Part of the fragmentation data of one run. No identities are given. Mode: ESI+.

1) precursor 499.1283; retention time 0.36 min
137.1415 (4) 150.9450 (6) 234.9723 (8) 243.0484 (10) 259.0422 (4) 261.0587 (100) 262.0533 (14) 265.1021 (5) 265.8937 (6) 274.9699 (5) 278.0449 (4) 300.9325 (4) 320.0232 (6) 375.9929 (9) 393.9594 (7) 408.4789 (5) 437.4596 (6) 471.1860 (3)

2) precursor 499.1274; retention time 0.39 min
156.9595 (7) 203.0235 (6) 211.9302 (7) 243.0342 (6) 243.8842 (7) 261.0227 (6) 261.0605 (100) 262.0638 (20) 264.9189 (6) 279.0155 (5) 279.0400 (10) 300.0060 (10) 306.0158 (11) 307.0763 (9) 346.9734 (7) 377.9482 (9) 378.4667 (11) 386.9784 (7) 388.9635 (9) 415.0820 (9) 450.1472 (7) 483.0538 (6)

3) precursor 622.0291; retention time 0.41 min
125.9900 (8) 145.9384 (8) 225.9314 (7) 227.9311 (14) 234.9565 (9) 243.9381 (7) 245.9387 (9) 246.9737 (8) 265.0616 (7) 287.9538 (15) 289.9498 (10) 298.9416 (11) 347.9199 (9) 383.2908 (9) 461.9855 (9) 471.7734 (10) 476.0069 (13) 539.9868 (23) 558.0095 (20) 584.0663 (8) 618.6596 (7) 622.0363 (100)

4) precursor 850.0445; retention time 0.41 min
164.9596 (5) 174.0003 (10) 200.8590 (6) 225.9382 (9) 233.9812 (10) 236.9554 (5) 243.9429 (8) 246.9195 (7) 248.9196 (9) 266.9201 (6) 319.9437 (9) 339.9339 (10) 348.9650 (8) 369.0053 (5) 434.9556 (8) 439.1485 (6) 472.9300 (6) 563.9578 (7) 675.9887 (10) 808.0025 (100) 808.0833 (7) 809.0226 (16)

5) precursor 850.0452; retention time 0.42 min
212.9189 (11) 225.9252 (10) 231.0889 (7) 232.9209 (8) 235.9724 (7) 236.9578 (9) 244.9230 (8) 245.9354 (7) 250.9108 (7) 253.9884 (8) 260.0234 (7) 290.9623 (10) 299.9324 (7) 317.9370 (7) 357.8669 (7) 390.1313 (8) 452.9349 (13) 471.3493 (10) 583.9814 (9) 807.9946 (100) 809.0169 (12) 850.0509 (19)

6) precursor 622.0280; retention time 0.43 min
178.8655 (10) 210.9102 (7) 218.9598 (8) 244.9264 (7) 245.9404 (14) 246.9202 (10) 268.9304 (9) 277.0177 (6) 283.9120 (7) 287.9488 (6) 291.9387 (9) 307.0074 (7) 309.9534 (7) 331.9365 (7) 334.9289 (8) 353.9492 (7) 393.9661 (7) 413.9711 (8) 433.0285 (7) 487.8519 (9) 540.0436 (7) 622.0339 (100)

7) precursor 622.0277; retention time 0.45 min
211.9295 (8) 247.9247 (11) 261.0605 (17) 261.9073 (9) 262.9714 (19) 297.9440 (9) 332.2768 (12) 358.9250 (8) 393.9825 (8) 395.9783 (7) 411.9799 (7) 413.9755 (8) 416.9613 (6) 477.9931 (11) 505.9388 (10) 514.8052 (11) 540.0093 (10) 558.0201 (15) 559.0084 (7) 601.9941 (5) 622.0248 (100)

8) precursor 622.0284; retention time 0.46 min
120.0008 (13) 201.0173 (10) 225.9258 (9) 227.9214 (12) 229.9231 (15) 238.9634 (14) 241.9396 (9) 244.9163 (12) 267.9405 (13) 285.0750 (17) 286.9394 (14) 313.2159 (16) 371.0923 (10) 374.9869 (11) 396.9692 (10) 415.8144 (10) 455.9981 (10) 492.0092 (14) 514.9407 (9) 539.9993 (20) 558.0049 (11) 622.0316 (100)

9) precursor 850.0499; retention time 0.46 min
129.9433 (13) 171.9981 (9) 245.9397 (18) 247.9227 (10) 248.9184 (9) 276.9806 (11) 319.9322 (9) 370.8066 (7) 379.9537 (6) 391.9451 (13) 404.3143 (9) 444.9135 (6) 451.9601 (14) 461.9948 (7) 471.0081 (8) 521.6199 (8) 612.8764 (10) 625.6595 (8) 807.9472 (10) 807.9959 (100) 809.0068 (11) 850.0439 (19)

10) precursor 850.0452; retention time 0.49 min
132.9843 (8) 233.2300 (8) 244.9248 (10) 250.9417 (7) 254.9695 (11) 279.9785 (9) 292.9259 (7) 298.8535 (9) 320.9899 (7) 339.9346 (13) 357.9843 (7) 451.9550 (24) 475.6621 (13) 546.4308 (9) 565.6602 (8) 584.0403 (7) 675.9868 (20) 712.8260 (15) 808.0037 (100) 808.9963 (16) 809.6225 (7) 850.0330 (16)

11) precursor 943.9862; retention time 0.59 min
131.0295 (10) 257.9565 (9) 289.0786 (6) 355.3242 (11) 373.9941 (6) 390.3338 (15) 470.7817 (12) 492.2707 (9) 551.8606 (8) 553.9074 (9) 710.7148 (9) 763.0941 (4) 765.9550 (8) 922.0295 (5) 943.9841 (100)

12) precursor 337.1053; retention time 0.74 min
149.0561 (6) 156.1371 (6) 211.9909 (6) 231.9414 (5) 249.0499 (3) 250.9337 (6) 255.0093 (12) 262.9758 (3) 264.0352 (4) 266.9155 (4) 301.0121 (7) 315.1774 (5) 337.1028 (100)

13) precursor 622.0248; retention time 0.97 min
118.0715 (14) 198.0191 (10) 204.9678 (8) 212.9170 (12) 226.9205 (12) 227.9262 (7) 245.9224 (8) 311.9489 (5) 349.9006 (7) 391.9779 (11) 415.9709 (10) 466.9769 (8) 471.0210 (6) 540.0021 (20) 557.9955 (8) 622.0294 (100)

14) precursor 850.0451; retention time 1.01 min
161.0242 (11) 167.9307 (7) 227.9176 (9) 236.9654 (12) 245.7261 (8) 339.9302 (10) 371.0946 (7) 469.8872 (9) 524.7196 (8) 528.6834 (15) 543.9597 (6) 544.9636 (7) 613.4211 (13) 626.6034 (11) 655.9850 (7) 675.9861 (23) 676.0373 (10) 676.9993 (14) 709.9150 (11) 808.0018 (100) 808.9810 (13) 850.0450 (20)

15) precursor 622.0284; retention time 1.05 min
202.9767 (11) 228.9117 (10) 232.9221 (19) 243.9374 (6) 247.9394 (10) 266.9265 (14) 267.9375 (18) 271.9854 (11) 288.9339 (7) 331.9654 (12) 353.9639 (10) 371.9737 (8) 395.9698 (11) 477.9706 (8) 509.3102 (12) 539.9896 (7) 541.0074 (7) 558.0054 (8) 583.1268 (12) 619.0716 (5) 622.0351 (100)

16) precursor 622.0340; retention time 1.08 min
241.9399 (8) 243.9350 (6) 244.9294 (10) 245.9391 (9) 259.9542 (7) 270.9185 (7) 272.9387 (10) 290.9326 (8) 312.1128 (11) 329.9494 (9) 331.9785 (9) 349.9562 (8) 396.9911 (9) 413.9724 (6) 457.9631 (7) 468.9895 (7) 480.8975 (7) 536.8490 (9) 540.0237 (7) 558.0309 (8) 616.7970 (6) 622.0284 (100)

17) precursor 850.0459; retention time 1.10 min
147.0413 (13) 227.9276 (9) 228.9064 (13) 235.9733 (12) 244.9380 (10) 246.9322 (10) 319.9438 (9) 346.9465 (14) 389.9281 (11) 431.9402 (11) 451.9587 (13) 452.9460 (16) 462.7360 (10) 471.9558 (9) 554.8673 (10) 562.7608 (10) 580.6774 (15) 749.0762 (11) 807.9984 (100) 808.0878 (10) 809.0059 (24) 850.0399 (16)

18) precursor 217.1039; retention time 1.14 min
106.0150 (5) 121.0737 (4) 132.9800 (6) 150.0586 (6) 151.9677 (4) 154.9429 (8) 155.9700 (5) 158.0063 (5) 159.9596 (4) 163.0036 (4) 169.0787 (6) 170.9951 (4) 173.0569 (6) 176.0285 (5) 192.9167 (5) 194.1254 (6) 194.9303 (4) 194.9907 (5) 195.0537 (6) 197.0258 (6) 210.9863 (5) 217.1046 (100)

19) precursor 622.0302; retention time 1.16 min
207.9233 (8) 243.9489 (12) 245.9656 (9) 247.9363 (10) 331.9594 (6) 340.8237 (9) 349.9570 (4) 388.9746 (15) 393.9600 (8) 413.9808 (8) 436.9505 (8) 453.4877 (6) 456.0084 (8) 472.1589 (4) 538.5036 (11) 540.0125 (8) 541.0099 (9) 546.1331 (5) 622.0289 (100)

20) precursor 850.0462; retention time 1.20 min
125.0347 (10) 174.9965 (9) 233.9810 (10) 235.9752 (7) 245.9323 (16) 246.9149 (9) 249.8949 (12) 299.9249 (9) 319.9806 (12) 431.9754 (9) 444.7522 (11) 466.3573 (10) 563.9735 (12) 583.9719 (15) 584.8847 (10) 655.9889 (18) 658.5840 (10) 668.3260 (8) 697.2271 (9) 807.9163 (9) 808.0045 (100) 809.0099 (18)

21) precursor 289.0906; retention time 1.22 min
84.0433 (11) 86.0971 (10) 148.0416 (8) 154.0827 (13) 156.1062 (11) 158.9796 (15) 171.0106 (10) 177.0150 (9) 184.9906 (10) 195.9107 (12) 196.0835 (12) 197.0440 (12) 199.8552 (8) 223.0780 (9) 230.0140 (11) 243.0495 (10) 249.0602 (8) 257.1025 (8) 258.2544 (10) 258.9444 (11) 272.1594 (10) 289.0901 (100)

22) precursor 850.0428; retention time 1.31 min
147.0445 (9) 163.9447 (9) 177.0515 (9) 185.9445 (9) 227.9596 (11) 258.8130 (8) 297.9200 (10) 339.9506 (12) 451.9522 (9) 469.4527 (9) 480.0169 (11) 543.1278 (16) 546.2778 (12) 555.6251 (10) 656.0281 (10) 725.0681 (11) 749.7222 (16) 753.8345 (12) 760.4489 (15) 807.9995 (100) 809.0094 (11) 850.0477 (47)

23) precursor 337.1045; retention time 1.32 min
139.0967 (5) 147.0432 (15) 149.0597 (6) 157.9593 (6) 171.9589 (6) 192.9503 (5) 223.0013 (9) 244.8492 (6) 245.0152 (7) 254.0133 (8) 260.8885 (8) 265.9894 (7) 291.1147 (6) 301.0053 (9) 312.9370 (6) 337.1040 (100)

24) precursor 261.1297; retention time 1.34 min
98.9797 (7) 130.0851 (6) 132.9702 (7) 147.0434 (8) 155.9683 (7) 165.9890 (6) 171.0783 (5) 177.0532 (11) 181.9189 (7) 182.0189 (18) 203.0667 (7) 205.0272 (7) 206.0698 (6) 219.0212 (6) 222.0048 (9) 227.0343 (5) 229.1327 (8) 233.9964 (7) 234.0378 (7) 235.0624 (6) 235.0938 (7) 261.1328 (100)

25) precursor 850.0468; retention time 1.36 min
164.0312 (11) 215.9562 (12) 225.9350 (13) 228.9120 (13) 232.9241 (11) 345.8983 (10) 350.8652 (15) 368.1000 (9) 388.8214 (10) 431.9497 (10) 436.9878 (14) 508.8174 (10) 560.8311 (10) 562.5341 (9) 611.0920 (10) 648.4773 (13) 651.3246 (19) 675.9865 (13) 807.9996 (100) 809.0178 (12) 838.0909 (10) 850.0419 (17)

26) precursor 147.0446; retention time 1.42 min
119.0517 (22) 123.0228 (13) 123.9613 (30) 128.9501 (9) 147.0459 (100)

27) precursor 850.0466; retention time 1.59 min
164.9707 (8) 185.9517 (7) 222.9627 (9) 236.9604 (12) 245.9354 (17) 270.8483 (10) 310.9471 (8) 319.9245 (14) 352.3646 (9) 398.2116 (9) 462.3260 (12) 502.0134 (10) 536.0870 (9) 543.9654 (10) 544.9671 (7) 561.9982 (15) 593.4881 (11) 675.9824 (36) 716.9724 (8) 807.9952 (100) 808.9911 (12) 850.0487 (29)

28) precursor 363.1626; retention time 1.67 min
133.0614 (7) 158.9263 (9) 219.0168 (9) 259.9911 (8) 305.1516 (15) 363.1605 (100)

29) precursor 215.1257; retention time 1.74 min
95.0856 (4) 116.9871 (4) 139.0386 (3) 193.0066 (3) 205.0392 (5) 210.8547 (2) 215.1248 (100)

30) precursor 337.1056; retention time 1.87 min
111.9522 (7) 147.0448 (17) 163.0361 (7) 177.0536 (8) 179.0707 (10) 210.9225 (8) 217.1191 (13) 233.0295 (7) 235.0454 (8) 237.1105 (9) 246.0348 (6) 278.9156 (5) 289.9222 (7) 290.9614 (9) 293.8422 (6) 296.9076 (9) 297.8800 (6) 310.9847 (8) 313.3739 (11) 320.9486 (11) 335.1150 (6) 337.1046 (100)

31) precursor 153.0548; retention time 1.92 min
109.9577 (7) 113.9637 (7) 125.0595 (51) 153.0565 (100)

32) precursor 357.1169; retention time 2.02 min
143.0822 (4) 147.0432 (9) 193.9846 (12) 200.9418 (6) 211.0627 (10) 245.0665 (5) 248.0995 (10) 290.0584 (7) 313.1305 (16) 357.1165 (100)

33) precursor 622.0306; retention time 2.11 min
119.0473 (10) 147.0157 (7) 148.0446 (11) 158.9725 (8) 183.9527 (9) 229.9402 (12) 230.9383 (12) 245.9376 (15) 261.8992 (13) 289.9480 (9) 290.9344 (10) 349.9579 (10) 354.9505 (9) 377.9669 (9) 416.0060 (11) 455.9907 (11) 467.8070 (11) 474.8653 (12) 536.1169 (7) 540.0078 (9) 615.2752 (10) 622.0305 (100)

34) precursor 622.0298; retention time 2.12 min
87.0443 (8) 190.9806 (5) 217.9150 (5) 243.9398 (7) 247.9333 (10) 290.9417 (6) 307.9543 (8) 311.0710 (7) 325.0432 (5) 331.9567 (15) 353.0571 (7) 393.9776 (11) 411.9803 (9) 425.0260 (12) 477.9957 (7) 497.5267 (7) 520.0056 (6) 541.0001 (6) 558.0125 (6) 613.2645 (6) 619.1394 (6) 622.0336 (100)

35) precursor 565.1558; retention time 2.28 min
147.0763 (11) 177.0172 (8) 193.0186 (9) 283.0579 (13) 284.0735 (14) 286.0800 (11) 312.1189 (14) 313.0740 (93) 314.0697 (21) 314.1157 (13) 325.0095 (12) 334.9842 (8) 337.0508 (12) 337.0697 (10) 351.0794 (11) 361.0811 (9) 397.0904 (15) 433.1034 (20) 447.1958 (8) 504.1873 (11) 507.4995 (9) 565.1627 (100)

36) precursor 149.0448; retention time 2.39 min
87.0425 (17) 133.0120 (94) 133.0350 (21) 134.0276 (15) 149.0467 (100)

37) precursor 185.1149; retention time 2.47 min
84.9579 (8) 88.9686 (6) 113.9540 (5) 123.9375 (8) 132.9574 (8) 137.0651 (8) 140.0047 (6) 143.9678 (8) 143.9999 (8) 145.9342 (8) 146.9604 (7) 159.9768 (5) 162.0093 (7) 166.1016 (9) 167.0790 (10) 168.1102 (5) 172.9543 (6) 177.0039 (8) 181.1209 (4) 181.9504 (12) 181.9836 (10) 185.1154 (100)

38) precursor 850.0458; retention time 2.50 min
132.9901 (11) 227.9329 (11) 248.9150 (11) 299.9301 (9) 339.8473 (13) 343.1308 (8) 483.9632 (9) 501.7171 (11) 523.9521 (11) 540.9352 (8) 541.2128 (12) 561.9427 (12) 645.0475 (10) 676.0029 (8) 690.5338 (11) 726.8586 (11) 737.8028 (11) 739.2630 (10) 808.0025 (100) 809.0079 (20) 809.1435 (9) 850.0575 (14)

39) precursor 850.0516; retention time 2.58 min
151.9724 (15) 175.9889 (10) 233.9599 (20) 263.0216 (15) 278.9669 (15) 347.3939 (13) 387.9802 (9) 440.0084 (13) 451.9521 (23) 473.0713 (13) 528.4672 (15) 555.5250 (17) 571.6191 (13) 575.8148 (16) 580.9363 (12) 591.2364 (14) 639.9380 (11) 661.5842 (14) 675.9784 (15) 688.9641 (10) 807.9987 (100) 829.1216 (17)

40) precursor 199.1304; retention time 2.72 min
90.9237 (9) 107.9621 (7) 109.0973 (7) 115.0064 (11) 118.9457 (8) 127.0757 (8) 135.1172 (7) 138.9650 (11) 139.9650 (15) 139.9959 (8) 141.0047 (10) 145.9367 (7) 158.9659 (16) 159.9428 (8) 161.9805 (12) 169.9024 (7) 175.9658 (7) 176.9711 (45) 184.0317 (8) 186.0585 (11) 192.0743 (13) 199.1311 (100)

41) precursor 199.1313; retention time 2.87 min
88.9500 (16) 117.0850 (14) 137.0831 (11) 141.1004 (10) 141.9579 (23) 147.0296 (14) 155.9743 (11) 158.9596 (10) 159.0067 (12) 161.0350 (23) 171.0334 (14) 175.0412 (10) 176.0078 (10) 176.9750 (11) 177.0324 (11) 181.0889 (15) 185.9897 (10) 190.0825 (10) 192.9483 (10) 193.0501 (11) 193.0811 (14) 199.1288 (100)

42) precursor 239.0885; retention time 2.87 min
163.0758 (6) 176.9525 (6) 181.1240 (5) 192.9452 (5) 193.9102 (5) 205.0343 (4) 239.0907 (100)

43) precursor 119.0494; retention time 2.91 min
78.9830 (13) 119.0485 (100)

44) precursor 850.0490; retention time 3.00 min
153.9855 (13) 172.9796 (13) 190.9342 (15) 206.9724 (14) 224.1018 (12) 227.9260 (12) 229.8943 (15) 232.9254 (10) 337.9481 (10) 339.9416 (18) 411.9329 (10) 413.0468 (16) 426.1280 (11) 476.5192 (16) 523.9757 (9) 544.9561 (12) 553.0198 (13) 583.9703 (21) 594.8600 (10) 807.9958 (100) 809.0057 (26) 850.0537 (13)

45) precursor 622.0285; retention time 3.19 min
177.0542 (13) 215.8445 (8) 233.1795 (9) 243.1085 (10) 243.9407 (10) 254.9309 (8) 287.9556 (8) 288.1518 (8) 290.9348 (9) 302.0383 (12) 305.1627 (10) 317.0566 (15) 318.0399 (10) 354.9703 (12) 394.0433 (14) 475.9922 (11) 488.0126 (9) 506.2919 (10) 509.3734 (13) 510.0233 (9) 597.4188 (11) 622.0375 (100)

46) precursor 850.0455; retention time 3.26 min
213.1269 (9) 245.9268 (10) 246.9243 (9) 247.9303 (11) 265.8945 (11) 344.9220 (17) 346.1351 (11) 359.9554 (12) 371.1002 (10) 380.7942 (10) 437.1851 (7) 450.0457 (9) 470.1241 (10) 551.0867 (11) 592.6691 (10) 608.0621 (10) 676.9821 (11) 693.8739 (11) 808.0006 (100) 808.9708 (10) 809.0151 (21) 813.4193 (9)

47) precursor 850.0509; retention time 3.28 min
190.0459 (9) 236.0832 (11) 236.9591 (10) 243.9357 (10) 247.9278 (16) 251.0321 (12) 255.9380 (9) 257.9629 (10) 264.9311 (11) 391.9653 (11) 415.8667 (10) 461.1119 (9) 482.9761 (11) 503.1336 (11) 520.1085 (10) 563.9709 (9) 677.1827 (9) 686.0799 (9) 772.1640 (9) 773.0020 (10) 807.9156 (9) 808.0087 (100)

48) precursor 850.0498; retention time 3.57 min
175.9855 (7) 198.1140 (9) 227.9328 (11) 229.9250 (7) 245.9426 (8) 299.9269 (23) 307.9784 (12) 323.1522 (11) 395.1028 (11) 420.3539 (10) 469.0762 (9) 478.8972 (7) 563.9630 (11) 581.9265 (11) 607.8746 (8) 636.5665 (9) 640.8336 (9) 694.0223 (7) 733.7270 (9) 805.1677 (11) 808.0034 (100) 850.0618 (18)

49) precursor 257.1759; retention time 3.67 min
113.0960 (10) 125.0972 (6) 175.0468 (10) 189.0054 (13) 202.9972 (11) 221.0992 (5) 235.0484 (8) 257.1732 (100)

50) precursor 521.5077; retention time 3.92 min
288.1514 (9) 362.8787 (8) 364.2861 (9) 379.8940 (13) 433.4586 (10) 442.4835 (13) 442.7209 (10) 447.4566 (11) 451.4952 (28) 471.7715 (9) 472.1022 (9) 494.8684 (9) 498.4931 (100) 498.7579 (12) 498.9924 (14) 501.2409 (10) 503.4427 (10) 507.4929 (94) 507.9914 (44) 508.4786 (13) 509.4973 (10) 516.9930 (9)

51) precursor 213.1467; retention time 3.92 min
125.9863 (8) 135.1163 (15) 143.9983 (8) 167.9715 (9) 171.9549 (6) 177.1311 (6) 193.0800 (7) 196.1333 (8) 213.1440 (100)

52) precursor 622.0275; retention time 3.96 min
132.9807 (8) 147.0388 (9) 172.0068 (9) 177.0599 (20) 267.9402 (13) 289.9522 (11) 310.9478 (8) 331.2149 (11) 334.9253 (9) 371.2419 (14) 381.8911 (10) 395.9791 (17) 434.1597 (7) 435.1160 (13) 448.0433 (13) 472.1495 (9) 527.9218 (8) 540.0032 (16) 558.0234 (9) 597.1952 (10) 606.7546 (10) 622.0340 (100)

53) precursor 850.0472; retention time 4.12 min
138.1341 (8) 147.0442 (12) 167.9297 (9) 225.9348 (15) 243.9388 (15) 256.9345 (8) 276.9746 (10) 303.9421 (8) 335.9517 (8) 360.9073 (9) 471.9688 (8) 545.9611 (8) 596.1747 (9) 609.1964 (9) 678.4616 (10) 743.4167 (9) 771.9066 (9) 804.8535 (14) 808.0016 (100) 808.9875 (13) 809.9851 (9) 850.0488 (35)

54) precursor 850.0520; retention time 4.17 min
137.0585 (10) 209.0804 (9) 245.9452 (9) 276.9789 (13) 284.0305 (12) 317.9253 (10) 337.9468 (11) 366.8293 (8) 405.4998 (8) 424.9580 (14) 511.9377 (16) 542.4736 (8) 567.4461 (10) 586.9619 (8) 618.7941 (12) 627.0650 (12) 693.6062 (9) 760.6072 (11) 771.8359 (8) 806.8018 (9) 807.9985 (100) 809.0073 (19)

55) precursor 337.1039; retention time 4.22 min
147.0414 (5) 177.0526 (5) 189.0170 (6) 203.0615 (8) 207.0665 (13) 213.1514 (7) 219.0187 (7) 219.9233 (7) 225.0451 (7) 229.0440 (5) 230.9853 (10) 237.9588 (7) 243.0429 (7) 243.9457 (8) 248.9795 (5) 249.0691 (6) 251.0969 (9) 267.0215 (6) 269.9699 (5) 291.0061 (6) 304.9737 (8) 337.1051 (100)

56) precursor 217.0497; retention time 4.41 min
121.1041 (10) 127.1136 (8) 133.0641 (9) 147.0480 (12) 149.9050 (11) 151.9501 (9) 162.0327 (12) 164.0237 (10) 169.0155 (8) 174.0293 (16) 179.1249 (8) 188.0419 (10) 194.0372 (13) 195.0505 (8) 197.0184 (7) 197.0777 (13) 202.0262 (37) 203.0571 (8) 207.9660 (8) 213.1605 (10) 215.0202 (9) 217.0517 (100)

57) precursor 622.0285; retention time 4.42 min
121.0335 (11) 138.9647 (9) 143.1049 (11) 206.9608 (11) 212.9135 (12) 227.9157 (7) 243.9512 (8) 274.9240 (13) 287.9424 (15) 307.1664 (9) 310.8782 (17) 353.9344 (7) 413.9762 (8) 430.8524 (10) 435.8993 (9) 452.4690 (12) 475.9928 (10) 518.2244 (10) 539.9954 (10) 571.6968 (11) 580.5741 (10) 622.0309 (100)

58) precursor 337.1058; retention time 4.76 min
122.0000 (6) 139.0480 (9) 157.0212 (5) 160.9294 (5) 211.0680 (5) 223.1335 (5) 248.2567 (7) 253.0355 (5) 276.8622 (5) 280.1138 (7) 280.1592 (6) 295.0662 (5) 299.8931 (13) 301.1997 (4) 319.9870 (6) 337.1045 (100)

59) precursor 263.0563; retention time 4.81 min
83.0861 (7) 116.9868 (6) 139.0616 (6) 157.0160 (7) 168.0340 (8) 172.9876 (6) 180.9796 (6) 182.1197 (7) 202.1045 (7) 205.9918 (6) 211.0019 (15) 214.9896 (8) 222.1007 (7) 226.0372 (9) 229.0801 (7) 232.0900 (6) 235.0838 (6) 235.9589 (8) 246.2354 (7) 255.1205 (7) 261.1260 (9) 263.0590 (100)

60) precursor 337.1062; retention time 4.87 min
87.0792 (9) 101.0554 (14) 132.9879 (8) 150.8987 (8) 152.0876 (9) 158.0232 (9) 165.0716 (10) 173.1198 (9) 177.0169 (13) 234.8636 (8) 269.0319 (13) 276.8693 (7) 277.1257 (9) 292.1225 (11) 292.9537 (10) 296.9238 (12) 314.0265 (9) 315.0408 (7) 327.7538 (8) 334.7520 (10) 334.9696 (7) 337.1049 (100)

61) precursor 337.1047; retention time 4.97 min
105.0325 (8) 123.0124 (10) 136.0754 (6) 147.0448 (11) 185.9248 (9) 211.8811 (7) 229.9279 (7) 233.9056 (7) 253.8604 (5) 282.0971 (6) 297.0264 (6) 297.8548 (7) 307.2561 (5) 313.0264 (8) 315.2201 (7) 321.2782 (7) 328.9543 (5) 330.9192 (7) 333.0402 (7) 335.1820 (9) 335.2171 (6) 337.1051 (100)

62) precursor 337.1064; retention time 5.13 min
124.9916 (9) 125.0603 (7) 151.9793 (8) 159.9688 (9) 165.0216 (14) 166.9949 (14) 173.0007 (7) 218.0476 (7) 234.9390 (11) 238.9959 (7) 242.9473 (11) 253.0544 (10) 253.1001 (7) 258.8670 (20) 269.9161 (7) 275.1539 (9) 293.1352 (10) 295.9899 (14) 316.9998 (7) 317.2162 (15) 318.0992 (11) 337.1029 (100)

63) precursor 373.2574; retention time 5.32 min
285.1065 (10) 286.9363 (10) 299.8450 (8) 320.7470 (6) 342.0530 (5) 354.1216 (6) 371.2371 (11) 373.2597 (100)

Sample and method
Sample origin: Citrus medica
Acquired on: maXis 4G
Preparation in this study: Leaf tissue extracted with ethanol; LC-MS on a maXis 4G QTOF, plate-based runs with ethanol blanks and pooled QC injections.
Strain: Citron
Material: leaf
Extract: ethanol
Project: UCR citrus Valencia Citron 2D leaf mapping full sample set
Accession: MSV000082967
